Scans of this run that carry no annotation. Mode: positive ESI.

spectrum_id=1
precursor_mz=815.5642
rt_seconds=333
* 815.560 1000
* 219.174 144
* 184.073 101
* 797.623 57
* 233.190 49
* 798.527 49
* 630.555 41
* 626.508 36
* 806.509 30
* 599.494 28
* 806.480 25
* 632.504 24
* 757.550 24
* 635.605 21
* 806.546 16
* 797.661 16
* 632.538 16
* 798.566 15
* 634.566 15
* 605.573 14
* 756.516 13
* 185.081 12
* 735.635 10
* 756.492 10
* 661.592 10
* 797.695 8
* 757.584 8
* 755.511 8
* 756.547 8
* 653.594 7
* 617.561 7
* 326.318 7
* 797.550 5
//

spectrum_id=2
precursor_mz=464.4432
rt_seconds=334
* 447.348 1000
* 464.442 810
* 74.097 436
* 264.268 430
* 289.182 285
* 149.021 229
* 429.378 221
* 431.078 99
* 429.094 99
* 141.161 99
* 447.097 89
* 167.030 77
* 149.035 76
* 85.102 67
* 252.268 66
* 429.356 62
* 165.040 61
* 446.439 51
* 307.187 42
* 99.116 36
* 207.031 34
* 165.091 31
* 109.105 28
* 135.117 28
* 447.380 24
* 341.028 22
* 339.349 22
* 81.071 22
* 71.086 20
//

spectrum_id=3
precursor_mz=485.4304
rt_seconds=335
* 485.427 1000
* 59.063 240
* 467.456 26
* 88.111 13
* 468.446 10
//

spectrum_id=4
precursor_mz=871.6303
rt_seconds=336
* 611.537 1000
* 88.113 165
* 88.077 30
* 868.838 22
* 184.074 22
//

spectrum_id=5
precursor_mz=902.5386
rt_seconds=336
* 902.546 1000
* 119.027 179
* 625.516 78
* 603.527 63
* 219.178 39
* 118.087 36
* 787.626 35
* 843.484 29
* 885.591 21
* 801.540 19
* 801.574 17
* 719.499 14
* 118.043 14
* 784.541 14
* 805.657 12
* 844.686 10
* 119.088 8
* 339.284 8
* 885.531 8
* 844.666 8
* 805.642 7
* 717.660 7
* 717.497 7
* 625.565 7
* 601.521 6
//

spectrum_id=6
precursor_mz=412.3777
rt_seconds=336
* 412.383 1000
* 395.393 222
* 156.139 118
* 297.276 38
* 297.296 30
* 338.354 26
* 174.149 21
* 338.339 17
* 114.091 17
* 87.082 12
* 72.080 11
* 100.108 9
* 395.430 9
* 71.085 8
* 59.062 7
* 101.061 6
* 395.088 6
* 377.367 6
* 88.118 6
* 84.082 6
* 297.268 5
//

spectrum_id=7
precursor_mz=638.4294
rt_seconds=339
* 621.309 1000
* 638.432 701
* 509.183 257
* 565.246 151
* 88.114 137
* 453.122 60
* 335.173 26
* 279.111 26
* 271.205 25
* 223.053 25
//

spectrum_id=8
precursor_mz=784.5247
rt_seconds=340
* 784.532 1000
* 219.174 763
* 599.504 121
* 643.466 32
* 184.071 25
* 725.488 19
* 203.144 16
//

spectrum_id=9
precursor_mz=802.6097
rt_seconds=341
* 219.173 1000
* 220.176 672
* 785.529 473
* 729.467 97
* 203.142 51
* 799.995 34
//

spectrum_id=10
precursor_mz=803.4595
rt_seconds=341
* 219.174 1000
* 220.178 810
* 786.532 403
* 221.181 224
* 730.465 53
* 413.266 28
* 785.528 25
* 203.142 21
//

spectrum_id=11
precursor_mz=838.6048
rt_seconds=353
* 653.546 1000
* 780.553 196
* 697.516 75
* 652.535 70
* 651.530 39
//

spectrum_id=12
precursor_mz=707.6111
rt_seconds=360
* 184.073 1000
* 185.076 296
* 186.077 110
* 705.288 49
* 564.507 47
* 187.080 29
* 125.000 24
//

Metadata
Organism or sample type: Mus musculus
Sample: strain: C57BL/6; material: sciatic nerve; treatment: high-fat diet plus streptozotocin, diet reversed to control; time: 24 weeks of age
Study: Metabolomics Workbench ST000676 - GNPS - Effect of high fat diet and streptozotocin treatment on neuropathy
